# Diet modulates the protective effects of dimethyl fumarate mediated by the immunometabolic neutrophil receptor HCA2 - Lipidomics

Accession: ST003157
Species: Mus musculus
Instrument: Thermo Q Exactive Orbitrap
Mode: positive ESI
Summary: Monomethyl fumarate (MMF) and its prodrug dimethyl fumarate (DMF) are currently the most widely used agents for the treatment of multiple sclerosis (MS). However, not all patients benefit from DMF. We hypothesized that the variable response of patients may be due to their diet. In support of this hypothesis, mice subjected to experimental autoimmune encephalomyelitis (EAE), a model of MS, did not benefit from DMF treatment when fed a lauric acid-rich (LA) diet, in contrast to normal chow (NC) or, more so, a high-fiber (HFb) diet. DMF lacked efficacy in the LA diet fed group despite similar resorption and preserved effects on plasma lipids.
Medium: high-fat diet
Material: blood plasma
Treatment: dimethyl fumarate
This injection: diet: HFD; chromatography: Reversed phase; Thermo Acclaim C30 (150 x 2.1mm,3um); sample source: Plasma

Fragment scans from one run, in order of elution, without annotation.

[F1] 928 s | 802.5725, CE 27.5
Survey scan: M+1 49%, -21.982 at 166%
m/z 91.9494 : 143, 91.9557 : 62, 104.8735 : 30, 125.0008 : 43, 167.9803 : 126, 184.0739 : 1000, 185.0779 : 206, 185.9911 : 38, 263.9335 : 34, 338.3388 : 31, 457.3088 : 38, 466.0782 : 39, 802.5740 : 420.

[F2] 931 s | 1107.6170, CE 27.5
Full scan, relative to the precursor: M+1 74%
m/z 78.9204 : 137, 86.0966 : 289, 91.9511 : 491, 106.0845 : 115, 109.0858 : 101, 269.8021 : 116, 508.8425 : 155, 652.6002 : 1000, 776.5990 : 782, 835.6605 : 461, 947.9603 : 141.

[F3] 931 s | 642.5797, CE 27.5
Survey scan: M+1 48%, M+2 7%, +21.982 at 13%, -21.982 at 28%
m/z 91.9536 : 195, 231.1751 : 88, 578.5906 : 104, 642.5833 : 1000.

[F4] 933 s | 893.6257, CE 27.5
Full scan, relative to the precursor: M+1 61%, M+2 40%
m/z 86.0966 : 233, 91.9483 : 246, 91.9543 : 267, 184.0742 : 1000, 185.0275 : 119, 435.7170 : 125, 600.5141 : 166, 631.8128 : 143, 652.6010 : 922, 776.5931 : 429, 835.6604 : 170.

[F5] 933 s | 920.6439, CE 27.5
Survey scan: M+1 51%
m/z 86.0969 : 365, 91.9530 : 457, 184.0747 : 344, 263.3297 : 161, 367.2788 : 178, 652.6049 : 1000, 776.5885 : 380, 835.6430 : 175.

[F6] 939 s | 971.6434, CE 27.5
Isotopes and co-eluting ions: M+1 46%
m/z 86.0968 : 171, 91.9529 : 242, 146.9827 : 80, 227.0756 : 69, 451.9267 : 69, 585.3168 : 82, 652.6032 : 1000, 776.5980 : 381, 835.6672 : 196.

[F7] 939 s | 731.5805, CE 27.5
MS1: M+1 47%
m/z 69.9308 : 166, 82.9089 : 189, 91.9494 : 544, 142.0067 : 169, 158.0459 : 171, 169.1579 : 168, 302.2678 : 198, 731.5840 : 1000.

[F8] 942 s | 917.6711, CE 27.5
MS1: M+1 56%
m/z 86.0967 : 264, 89.0460 : 115, 91.9492 : 228, 146.9823 : 180, 231.2275 : 127, 346.7958 : 150, 356.9931 : 115, 467.2823 : 124, 630.1056 : 144, 652.5992 : 292, 666.6146 : 1000, 686.9074 : 137, 790.6013 : 405, 849.6752 : 166.

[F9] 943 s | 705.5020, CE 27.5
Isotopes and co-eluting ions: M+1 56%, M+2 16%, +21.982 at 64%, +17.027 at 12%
m/z 71.0859 : 330, 85.1013 : 487, 91.9497 : 1000, 91.9549 : 322, 125.1283 : 339, 128.0275 : 320, 147.1346 : 338, 154.1981 : 309, 194.8707 : 423, 453.2233 : 703, 542.4058 : 375, 579.3632 : 521, 705.4987 : 864.

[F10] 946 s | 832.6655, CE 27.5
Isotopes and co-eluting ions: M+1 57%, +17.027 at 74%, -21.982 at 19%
m/z 86.0967 : 24, 91.9511 : 90, 146.9827 : 42, 184.0738 : 109, 282.8233 : 21, 539.7999 : 20, 649.5239 : 36, 832.6671 : 1000.

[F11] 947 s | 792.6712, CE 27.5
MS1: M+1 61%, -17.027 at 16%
m/z 56.9197 : 37, 91.9524 : 181, 128.0719 : 38, 135.0131 : 46, 184.0743 : 417, 185.0775 : 91, 186.0789 : 58, 237.9792 : 43, 250.2545 : 87, 262.2538 : 1000, 316.1015 : 46, 393.2089 : 45, 612.5981 : 53, 782.0486 : 47.

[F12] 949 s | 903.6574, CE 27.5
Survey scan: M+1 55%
m/z 78.0899 : 75, 86.0968 : 226, 90.9413 : 74, 91.9491 : 157, 146.9823 : 121, 160.0068 : 89, 184.0737 : 753, 198.1311 : 82, 251.8231 : 85, 256.1006 : 79, 652.5129 : 104, 652.6035 : 1000, 776.5979 : 612, 835.6549 : 160.

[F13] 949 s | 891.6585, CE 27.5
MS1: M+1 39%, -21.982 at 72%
m/z 86.0968 : 325, 91.9099 : 149, 91.9503 : 637, 91.9556 : 217, 101.1225 : 159, 146.9813 : 179, 184.0742 : 249, 259.1020 : 195, 276.2505 : 165, 284.9214 : 184, 351.1215 : 166, 640.6074 : 1000, 764.5889 : 572.

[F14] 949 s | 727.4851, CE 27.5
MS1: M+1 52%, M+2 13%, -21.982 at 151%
m/z 91.9516 : 596, 148.0831 : 149, 155.8731 : 160, 270.1258 : 145, 332.8852 : 161, 727.4897 : 1000.

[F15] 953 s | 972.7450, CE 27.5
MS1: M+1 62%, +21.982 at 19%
m/z 71.0858 : 622, 91.9489 : 818, 91.9544 : 833, 613.5577 : 1000, 619.3683 : 501, 653.6040 : 700, 777.6022 : 450, 800.0204 : 432.

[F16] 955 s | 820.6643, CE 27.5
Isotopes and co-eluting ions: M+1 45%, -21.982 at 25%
m/z 91.9508 : 254, 184.0740 : 239, 293.0036 : 64, 301.0252 : 72, 354.3910 : 68, 431.2187 : 77, 444.8235 : 67, 451.9817 : 62, 471.0511 : 66, 493.3118 : 66, 604.9695 : 68, 644.0269 : 78, 774.3760 : 88, 820.6663 : 1000.

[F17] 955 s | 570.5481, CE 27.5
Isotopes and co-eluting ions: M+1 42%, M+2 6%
m/z 57.0703 : 567, 67.0546 : 354, 69.0699 : 317, 71.0858 : 658, 81.0704 : 820, 83.0860 : 803, 91.9533 : 803, 95.0859 : 790, 109.1018 : 319, 225.2227 : 354, 258.9068 : 350, 407.3897 : 351, 496.2097 : 361, 570.5454 : 1000.

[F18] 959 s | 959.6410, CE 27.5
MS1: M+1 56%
m/z 86.0966 : 186, 91.9511 : 128, 146.9821 : 182, 640.6022 : 1000, 764.5956 : 628, 823.6703 : 190.

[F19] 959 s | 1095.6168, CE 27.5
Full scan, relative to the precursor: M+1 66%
m/z 78.9835 : 56, 86.0968 : 174, 91.9516 : 270, 146.9822 : 146, 305.9160 : 69, 640.6017 : 1000, 650.7094 : 68, 764.5955 : 830, 823.6682 : 500.

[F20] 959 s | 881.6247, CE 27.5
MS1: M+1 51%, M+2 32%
m/z 86.0968 : 215, 90.0230 : 59, 91.9504 : 329, 146.9824 : 149, 184.0744 : 167, 229.1357 : 84, 259.0555 : 74, 310.3475 : 96, 640.6043 : 1000, 697.8969 : 68, 724.7230 : 90, 764.5944 : 639, 823.6639 : 200.

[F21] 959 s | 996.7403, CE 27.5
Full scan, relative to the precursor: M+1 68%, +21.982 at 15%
m/z 81.0971 : 169, 91.9531 : 1000, 95.0861 : 192, 146.9280 : 221, 219.1752 : 368, 328.7938 : 172, 387.2893 : 925.

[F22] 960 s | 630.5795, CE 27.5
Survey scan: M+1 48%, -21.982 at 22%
m/z 70.9023 : 61, 91.0714 : 66, 91.9525 : 388, 119.0836 : 87, 262.2540 : 217, 357.3010 : 83, 378.3980 : 83, 404.7102 : 77, 404.7638 : 81, 630.5809 : 1000.

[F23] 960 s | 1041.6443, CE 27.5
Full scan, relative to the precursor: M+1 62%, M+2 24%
m/z 81.0671 : 118, 86.0969 : 306, 91.9514 : 605, 93.9219 : 133, 210.0341 : 149, 640.6042 : 1000, 764.5911 : 844, 823.6644 : 259.

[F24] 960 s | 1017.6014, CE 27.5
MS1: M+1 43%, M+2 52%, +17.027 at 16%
m/z 85.0974 : 141, 91.9529 : 711, 163.7998 : 137, 333.7749 : 141, 399.2540 : 142, 487.0551 : 192, 540.2430 : 167, 640.6036 : 1000, 764.5943 : 913, 823.6635 : 588, 903.2309 : 150.

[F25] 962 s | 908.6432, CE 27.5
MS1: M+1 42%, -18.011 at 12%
m/z 86.0967 : 222, 91.9527 : 362, 146.9820 : 186, 281.0102 : 76, 535.8859 : 83, 640.6018 : 1000, 764.5944 : 626, 823.6611 : 218, 869.0033 : 87.

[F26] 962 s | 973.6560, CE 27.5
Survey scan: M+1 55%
m/z 86.0966 : 209, 91.9517 : 568, 108.9284 : 134, 146.9832 : 130, 239.9118 : 176, 248.8067 : 146, 640.5999 : 1000, 693.6165 : 154, 764.5908 : 708, 823.6668 : 307, 958.4813 : 151.

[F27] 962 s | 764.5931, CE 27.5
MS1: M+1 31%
m/z 91.9533 : 466, 146.9827 : 416, 312.8645 : 157, 535.2754 : 181, 611.0837 : 168, 640.6051 : 1000.

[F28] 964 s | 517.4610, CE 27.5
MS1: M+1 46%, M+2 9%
m/z 57.0178 : 58, 57.0705 : 106, 80.1065 : 51, 82.0830 : 55, 91.9495 : 410, 91.9558 : 113, 116.0135 : 52, 148.9486 : 54, 205.1601 : 66, 501.3372 : 61, 517.4636 : 1000.

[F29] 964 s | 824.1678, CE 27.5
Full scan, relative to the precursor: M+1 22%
m/z 86.0967 : 293, 91.9492 : 67, 146.9823 : 261, 640.6021 : 1000, 641.6072 : 187, 764.5959 : 371, 765.5988 : 70.

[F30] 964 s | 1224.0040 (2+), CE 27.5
m/z 178.8955 : 104, 372.5623 : 132, 640.5998 : 830, 641.6069 : 212, 764.5944 : 1000, 765.6024 : 377, 823.6707 : 440, 824.6820 : 326, 1069.5676 : 159, 1135.5338 : 149, 1264.2960 : 148, 1765.1617 : 162, 1859.1622 : 170, 2290.5342 : 169.

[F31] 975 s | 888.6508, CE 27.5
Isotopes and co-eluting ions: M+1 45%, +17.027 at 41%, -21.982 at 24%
m/z 91.9516 : 857, 108.8744 : 234, 153.8817 : 244, 157.1062 : 295, 402.6863 : 273, 483.8942 : 297, 636.5445 : 303, 734.8380 : 279, 820.6585 : 1000.

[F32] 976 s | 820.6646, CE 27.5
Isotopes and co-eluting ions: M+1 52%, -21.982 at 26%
m/z 91.9516 : 17, 184.0747 : 7, 640.6028 : 7, 820.6666 : 1000.

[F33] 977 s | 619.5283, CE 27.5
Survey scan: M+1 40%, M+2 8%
m/z 81.9194 : 48, 91.9525 : 190, 97.1017 : 59, 187.9240 : 43, 250.2530 : 91, 252.2678 : 60, 264.2693 : 1000, 265.2727 : 845, 282.2830 : 105, 283.2834 : 119, 285.9382 : 63, 313.2754 : 46, 467.1163 : 50, 619.5301 : 1000.

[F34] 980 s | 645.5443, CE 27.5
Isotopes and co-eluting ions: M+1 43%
m/z 57.0705 : 80, 69.9010 : 40, 71.0859 : 91, 91.9488 : 98, 101.1312 : 40, 135.1717 : 46, 154.1797 : 39, 451.6621 : 51, 528.5125 : 48, 584.4991 : 42, 645.5446 : 1000.

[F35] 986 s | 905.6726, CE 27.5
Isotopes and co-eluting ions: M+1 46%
m/z 86.0968 : 281, 91.9529 : 466, 146.9824 : 209, 184.0743 : 563, 352.0089 : 129, 520.7216 : 148, 654.6197 : 1000, 741.7835 : 119, 778.6110 : 572, 837.6793 : 189.

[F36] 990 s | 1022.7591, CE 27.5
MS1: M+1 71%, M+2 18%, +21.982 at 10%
m/z 91.0548 : 196, 91.9502 : 1000, 147.9818 : 227, 152.9004 : 175, 176.7978 : 183, 202.9362 : 171, 219.1754 : 373, 385.2734 : 602, 659.9458 : 196, 664.2116 : 216, 829.1121 : 208, 944.1680 : 202.

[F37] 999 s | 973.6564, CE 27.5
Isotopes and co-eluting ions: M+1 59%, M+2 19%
m/z 86.0967 : 168, 91.9489 : 69, 91.9544 : 55, 146.9823 : 127, 149.8992 : 33, 428.9405 : 39, 654.6173 : 1000, 778.6082 : 690, 837.6767 : 142.

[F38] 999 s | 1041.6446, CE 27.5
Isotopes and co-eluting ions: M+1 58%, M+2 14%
m/z 86.0965 : 224, 91.9511 : 200, 126.0893 : 42, 146.9824 : 88, 148.0092 : 47, 324.1651 : 49, 654.6173 : 1000, 778.6113 : 906, 837.6821 : 388.

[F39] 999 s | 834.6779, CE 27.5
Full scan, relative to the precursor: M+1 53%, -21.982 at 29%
m/z 83.8925 : 33, 84.9330 : 34, 91.9474 : 87, 91.9538 : 162, 161.9092 : 37, 184.0737 : 270, 225.8212 : 44, 271.3310 : 42, 423.0859 : 58, 451.8951 : 43, 550.4724 : 42, 762.6642 : 42, 834.6828 : 1000.

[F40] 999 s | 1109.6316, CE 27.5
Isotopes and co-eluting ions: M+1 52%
m/z 86.0968 : 249, 91.9512 : 388, 93.0770 : 70, 325.8504 : 78, 326.9360 : 73, 404.0593 : 95, 654.6174 : 1000, 778.6095 : 931, 837.6856 : 382.

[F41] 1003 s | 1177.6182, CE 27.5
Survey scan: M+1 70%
m/z 86.0970 : 164, 91.9506 : 362, 334.8449 : 136, 403.6548 : 117, 654.6157 : 1000, 670.3374 : 125, 778.6116 : 976, 779.4751 : 129, 837.6779 : 835.

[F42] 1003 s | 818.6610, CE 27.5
m/z 86.0966 : 45, 184.0739 : 1000, 185.0774 : 265, 186.0782 : 183.

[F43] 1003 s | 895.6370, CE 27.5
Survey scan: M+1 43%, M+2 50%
m/z 77.1072 : 41, 86.0967 : 196, 91.9498 : 211, 146.9820 : 178, 159.8520 : 49, 160.8127 : 48, 177.0674 : 45, 184.0739 : 140, 224.8180 : 53, 276.8432 : 50, 563.2688 : 52, 654.6180 : 1000, 778.6097 : 798, 837.6754 : 211.

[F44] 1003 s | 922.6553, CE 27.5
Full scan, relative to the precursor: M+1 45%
m/z 86.0967 : 273, 91.9485 : 133, 91.9545 : 128, 146.9824 : 164, 184.0741 : 206, 185.0780 : 60, 429.6747 : 66, 434.8733 : 65, 654.6173 : 1000, 778.6082 : 806, 837.6746 : 166, 854.6037 : 144.

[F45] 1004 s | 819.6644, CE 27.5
m/z 86.0967 : 50, 91.9523 : 49, 184.0739 : 1000, 185.0774 : 305, 186.0784 : 221, 187.0824 : 45.

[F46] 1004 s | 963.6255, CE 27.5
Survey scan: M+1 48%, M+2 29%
m/z 86.0968 : 195, 91.9484 : 211, 91.9543 : 218, 146.9827 : 120, 184.0740 : 294, 332.7350 : 107, 518.8522 : 100, 654.6177 : 1000, 778.6136 : 631, 829.4396 : 104, 837.6835 : 114, 863.1137 : 107, 908.3427 : 120.

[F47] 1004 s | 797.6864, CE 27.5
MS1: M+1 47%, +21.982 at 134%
m/z 86.0972 : 75, 91.9520 : 161, 104.1074 : 34, 184.0740 : 1000, 264.2705 : 80, 300.2424 : 31, 351.1734 : 33, 429.7992 : 32, 614.6195 : 33.

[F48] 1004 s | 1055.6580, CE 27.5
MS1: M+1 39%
m/z 86.0968 : 279, 91.9526 : 590, 140.1199 : 117, 144.9558 : 104, 247.1158 : 114, 247.8457 : 105, 654.6201 : 1000, 696.5040 : 168, 778.6099 : 950, 837.6861 : 543, 980.3767 : 128.

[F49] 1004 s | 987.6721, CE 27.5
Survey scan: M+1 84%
m/z 86.0967 : 269, 91.9484 : 164, 91.9543 : 168, 94.9284 : 86, 146.9824 : 199, 421.3040 : 101, 522.6698 : 88, 654.6190 : 1000, 750.1186 : 93, 778.6144 : 694, 837.6816 : 186.

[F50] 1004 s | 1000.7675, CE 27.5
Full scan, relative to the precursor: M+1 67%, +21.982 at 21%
m/z 71.0858 : 387, 82.8893 : 300, 91.9479 : 704, 91.9540 : 1000, 96.0056 : 379, 271.1646 : 289, 335.7975 : 320, 571.5826 : 316, 641.5885 : 489, 653.0057 : 367, 681.3196 : 328, 708.5610 : 320, 949.8787 : 368.

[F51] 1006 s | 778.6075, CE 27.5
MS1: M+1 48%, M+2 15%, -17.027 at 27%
m/z 84.0540 : 72, 91.9489 : 236, 91.9550 : 188, 104.0018 : 79, 146.9823 : 403, 184.0741 : 132, 212.8534 : 80, 288.0943 : 87, 420.7589 : 92, 465.8690 : 104, 614.6241 : 127, 654.6197 : 1000, 778.6180 : 124.

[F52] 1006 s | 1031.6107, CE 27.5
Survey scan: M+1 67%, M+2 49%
m/z 86.0969 : 284, 91.9488 : 313, 91.9540 : 393, 305.0155 : 236, 454.9878 : 183, 493.1011 : 197, 654.6130 : 1000, 731.0192 : 197, 778.6089 : 882, 837.6738 : 345, 937.5888 : 293.

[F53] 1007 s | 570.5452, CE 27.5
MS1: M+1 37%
m/z 57.0704 : 423, 59.0684 : 289, 64.0025 : 274, 67.0546 : 264, 78.9016 : 281, 81.0703 : 457, 85.1020 : 486, 91.9488 : 541, 91.9538 : 624, 95.0860 : 374, 100.1058 : 262, 120.9927 : 253, 143.1598 : 284, 570.5449 : 1000.

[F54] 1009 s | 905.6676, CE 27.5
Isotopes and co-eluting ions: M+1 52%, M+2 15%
m/z 86.0966 : 258, 146.9822 : 142, 184.0740 : 101, 614.6249 : 32, 654.6178 : 1000, 778.6105 : 642, 837.6826 : 154.

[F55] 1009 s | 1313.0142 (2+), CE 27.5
m/z 196.0053 : 47, 220.4587 : 50, 401.3264 : 64, 538.3221 : 82, 654.6183 : 762, 655.6229 : 193, 676.3482 : 98, 689.3976 : 80, 778.6119 : 1000, 779.6161 : 257, 837.6830 : 803, 838.6920 : 232, 2579.6487 : 117.

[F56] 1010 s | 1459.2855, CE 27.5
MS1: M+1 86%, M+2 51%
m/z 106.0172 : 85, 146.9821 : 168, 239.7342 : 87, 409.1793 : 106, 654.6166 : 1000, 655.6152 : 152, 699.9628 : 111, 778.6143 : 615, 779.6165 : 110, 837.6707 : 257, 935.3129 : 102, 1007.5948 : 115.

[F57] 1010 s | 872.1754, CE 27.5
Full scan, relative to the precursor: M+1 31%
m/z 91.9484 : 388, 91.9542 : 360, 179.9610 : 132, 184.0737 : 1000, 687.1423 : 217.

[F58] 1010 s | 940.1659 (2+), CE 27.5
m/z 191.5204 : 466, 244.7732 : 500, 277.4950 : 499, 387.2040 : 619, 1854.1772 : 1000.

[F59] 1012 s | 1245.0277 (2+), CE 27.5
m/z 204.2576 : 51, 211.1497 : 53, 370.5546 : 56, 415.1010 : 56, 434.0523 : 76, 468.7598 : 78, 654.6164 : 823, 655.6210 : 194, 750.0723 : 103, 778.6102 : 1000, 779.6078 : 274, 837.6872 : 726, 838.6890 : 184, 1670.8477 : 80.

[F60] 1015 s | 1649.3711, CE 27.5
m/z 145.7791 : 35, 180.6911 : 41, 257.9539 : 44, 488.0618 : 51, 654.6194 : 1000, 778.6100 : 812, 834.6888 : 116, 835.6902 : 249, 836.6863 : 205, 837.6875 : 223, 1144.1470 : 71.

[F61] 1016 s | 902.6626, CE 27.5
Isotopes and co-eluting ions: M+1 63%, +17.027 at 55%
m/z 91.9493 : 213, 91.9550 : 162, 101.8840 : 89, 103.0844 : 80, 184.0737 : 151, 206.0509 : 94, 289.9583 : 96, 469.4476 : 106, 834.6802 : 1000, 871.1641 : 115.

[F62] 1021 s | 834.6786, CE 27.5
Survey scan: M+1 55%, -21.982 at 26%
m/z 91.9483 : 8, 91.9542 : 9, 184.0751 : 10, 654.6147 : 6, 834.6821 : 1000.

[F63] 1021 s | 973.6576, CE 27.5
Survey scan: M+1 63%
m/z 86.0967 : 237, 91.9502 : 339, 141.9638 : 80, 146.9827 : 102, 407.8947 : 75, 654.6180 : 1000, 778.6121 : 625, 837.6818 : 132.

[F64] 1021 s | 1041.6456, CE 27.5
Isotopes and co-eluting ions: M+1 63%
m/z 86.0964 : 176, 91.9511 : 810, 103.8715 : 126, 281.0098 : 130, 321.1516 : 142, 638.5729 : 130, 654.6187 : 980, 778.6097 : 1000, 837.6772 : 431.

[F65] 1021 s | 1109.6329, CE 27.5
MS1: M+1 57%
m/z 84.9989 : 108, 91.9540 : 328, 341.3207 : 121, 345.7384 : 130, 351.2896 : 126, 444.4425 : 140, 513.1240 : 161, 541.6583 : 139, 654.6194 : 799, 722.6343 : 130, 778.4721 : 204, 778.6028 : 1000, 837.6844 : 200.

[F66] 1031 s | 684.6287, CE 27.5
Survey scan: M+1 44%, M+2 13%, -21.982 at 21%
m/z 53.9999 : 87, 91.9537 : 180, 206.9519 : 91, 215.7973 : 98, 346.2207 : 116, 466.2770 : 105, 684.6296 : 1000.

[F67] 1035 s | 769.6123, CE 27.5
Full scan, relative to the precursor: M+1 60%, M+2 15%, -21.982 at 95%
m/z 56.9159 : 21, 91.9523 : 88, 102.9087 : 26, 249.9280 : 25, 435.9847 : 25, 469.1658 : 26, 512.1357 : 26, 516.0679 : 29, 769.6127 : 1000.

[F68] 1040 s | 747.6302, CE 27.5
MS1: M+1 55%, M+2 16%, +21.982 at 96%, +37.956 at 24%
m/z 91.9510 : 661, 150.1402 : 160, 233.1180 : 1000, 318.6611 : 220, 337.8560 : 193, 417.2640 : 193, 476.0828 : 160.

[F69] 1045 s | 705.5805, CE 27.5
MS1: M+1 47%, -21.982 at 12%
m/z 53.9184 : 129, 82.8931 : 206, 91.9493 : 367, 142.1114 : 169, 142.1883 : 174, 209.1385 : 183, 705.5772 : 1000.

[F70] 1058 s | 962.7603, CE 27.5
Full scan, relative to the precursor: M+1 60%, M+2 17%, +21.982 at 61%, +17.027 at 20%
m/z 91.9503 : 204, 236.1058 : 62, 255.9842 : 64, 282.2800 : 1000, 296.7662 : 65, 365.0266 : 67, 571.2177 : 76, 623.3345 : 65, 670.7490 : 63, 763.2995 : 63, 958.7197 : 73.

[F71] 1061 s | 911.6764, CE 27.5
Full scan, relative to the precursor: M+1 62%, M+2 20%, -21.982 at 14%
m/z 91.9508 : 367, 241.9817 : 83, 289.1785 : 1000, 332.2297 : 83, 406.2368 : 94, 607.4337 : 255, 659.1711 : 96, 816.6072 : 95, 911.6744 : 714.

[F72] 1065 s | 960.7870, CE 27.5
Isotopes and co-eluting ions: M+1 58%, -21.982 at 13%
m/z 67.0723 : 54, 91.9522 : 202, 206.1818 : 79, 304.1629 : 62, 341.9844 : 68, 370.9510 : 70, 384.1961 : 76, 800.4911 : 71, 960.7873 : 1000.

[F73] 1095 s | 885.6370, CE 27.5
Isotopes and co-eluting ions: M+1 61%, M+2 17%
m/z 91.9538 : 1000, 100.1333 : 294, 184.0758 : 398, 234.9331 : 304, 234.9619 : 332, 428.7578 : 436, 525.5407 : 345, 734.1407 : 339.

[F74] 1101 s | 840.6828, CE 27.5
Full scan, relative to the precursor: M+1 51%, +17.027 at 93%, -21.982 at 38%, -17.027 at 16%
m/z 91.9542 : 1000, 95.0859 : 389, 139.8924 : 404, 405.5002 : 449, 772.3452 : 519, 777.1686 : 437.

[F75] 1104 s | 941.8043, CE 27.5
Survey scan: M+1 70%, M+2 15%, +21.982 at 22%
m/z 86.0968 : 50, 91.9509 : 126, 93.0708 : 36, 125.0003 : 47, 142.0860 : 36, 184.0739 : 1000, 317.2094 : 52, 318.2132 : 70, 586.2961 : 44.

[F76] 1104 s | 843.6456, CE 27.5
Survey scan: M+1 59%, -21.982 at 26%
m/z 64.9729 : 99, 91.9494 : 323, 91.9548 : 180, 103.9233 : 129, 173.0547 : 140, 184.0739 : 1000, 391.8508 : 120, 475.2182 : 127, 843.6445 : 232.

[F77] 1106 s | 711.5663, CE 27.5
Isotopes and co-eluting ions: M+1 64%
m/z 91.9480 : 701, 91.9533 : 1000, 214.1110 : 389, 265.0769 : 398, 325.2152 : 604, 343.2233 : 688, 459.0288 : 453, 488.1746 : 399, 711.5628 : 700.

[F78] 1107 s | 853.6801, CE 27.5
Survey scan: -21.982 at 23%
m/z 91.9498 : 1000, 91.9550 : 341, 120.9821 : 334, 329.6652 : 379, 412.3166 : 347.

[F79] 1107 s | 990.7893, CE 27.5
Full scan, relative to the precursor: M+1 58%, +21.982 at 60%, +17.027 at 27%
m/z 79.9929 : 37, 91.9497 : 165, 91.9560 : 67, 157.8619 : 43, 231.0478 : 38, 282.2798 : 1000, 282.3092 : 61, 310.3113 : 284, 438.1157 : 40, 588.1343 : 39, 679.7162 : 42, 807.7423 : 52, 835.8897 : 40, 843.9434 : 47.

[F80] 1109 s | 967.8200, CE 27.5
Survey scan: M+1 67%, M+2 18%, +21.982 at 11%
m/z 86.0967 : 41, 91.9473 : 33, 91.9535 : 125, 184.0740 : 1000.

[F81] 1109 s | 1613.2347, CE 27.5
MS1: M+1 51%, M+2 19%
m/z 149.1722 : 271, 174.6322 : 233, 193.8695 : 268, 197.4840 : 257, 367.9013 : 287, 403.6646 : 304, 454.2950 : 334, 473.1333 : 334, 488.4846 : 341, 556.2742 : 337, 703.2880 : 396, 813.7463 : 437, 817.6176 : 687, 818.6190 : 1000.

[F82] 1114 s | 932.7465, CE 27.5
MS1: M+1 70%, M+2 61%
m/z 91.9483 : 838, 91.9541 : 1000, 143.9137 : 432, 159.2020 : 503, 441.6541 : 508, 878.5585 : 524, 919.2741 : 580.

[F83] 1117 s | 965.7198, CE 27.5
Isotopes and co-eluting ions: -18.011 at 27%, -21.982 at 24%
m/z 77.9665 : 101, 91.9486 : 323, 91.9544 : 274, 279.7952 : 147, 311.7830 : 129, 317.2094 : 1000, 343.2264 : 388, 465.9243 : 151, 671.4932 : 182, 791.5377 : 184, 965.7216 : 814.

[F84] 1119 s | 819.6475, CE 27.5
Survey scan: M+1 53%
m/z 57.9393 : 152, 91.9486 : 414, 91.9544 : 357, 184.0743 : 184, 230.2586 : 185, 403.0774 : 190, 539.3979 : 192, 590.4620 : 200, 591.4390 : 219, 687.4172 : 168, 819.6528 : 1000.

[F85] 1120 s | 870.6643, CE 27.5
m/z 91.9502 : 1000, 168.1173 : 290, 184.0741 : 575, 251.1646 : 250, 264.2726 : 260, 292.2170 : 303, 380.3866 : 282, 546.5716 : 270, 566.4344 : 290, 784.1237 : 318, 870.6681 : 659.

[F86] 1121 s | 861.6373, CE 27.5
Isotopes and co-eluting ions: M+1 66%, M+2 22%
m/z 63.0028 : 228, 66.0618 : 243, 69.9875 : 218, 91.9536 : 1000, 98.9101 : 245, 164.1225 : 256, 181.0769 : 235, 184.0739 : 974, 188.8016 : 262, 303.9664 : 311.

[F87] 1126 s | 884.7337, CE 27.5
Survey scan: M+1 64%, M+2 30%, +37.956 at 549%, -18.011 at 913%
m/z 62.9283 : 313, 65.0988 : 287, 81.0700 : 396, 91.9494 : 979, 184.0741 : 1000, 352.0959 : 367, 601.5170 : 599.

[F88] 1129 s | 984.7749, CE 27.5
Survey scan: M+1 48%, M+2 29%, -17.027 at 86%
m/z 91.9528 : 1000, 117.0459 : 211, 273.8406 : 226, 297.0513 : 233, 345.3108 : 217, 489.4244 : 266, 506.2384 : 233, 561.7098 : 306, 646.8688 : 226, 886.3405 : 271.

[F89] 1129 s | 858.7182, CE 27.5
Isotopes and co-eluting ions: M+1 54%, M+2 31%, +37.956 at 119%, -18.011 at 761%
m/z 81.0702 : 197, 91.9489 : 548, 91.9551 : 277, 159.8482 : 167, 184.0746 : 1000, 185.0654 : 179, 310.3671 : 194, 575.5009 : 644.

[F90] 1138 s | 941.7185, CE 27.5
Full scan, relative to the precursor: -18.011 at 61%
m/z 91.9502 : 133, 131.1024 : 49, 174.2137 : 57, 184.0742 : 49, 317.2098 : 1000, 319.2245 : 288, 323.2377 : 53, 407.0639 : 63, 637.4794 : 229, 647.4979 : 91, 661.8587 : 61, 869.6206 : 62, 941.7230 : 774.

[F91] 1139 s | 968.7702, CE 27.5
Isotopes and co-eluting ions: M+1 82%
m/z 81.0701 : 766, 91.0546 : 632, 91.9489 : 1000, 91.9543 : 971, 93.0703 : 877, 131.9527 : 519, 132.8300 : 569, 158.9408 : 548, 159.9130 : 525, 184.0743 : 927, 262.2133 : 517, 355.9947 : 578, 407.9333 : 593, 590.0032 : 598.
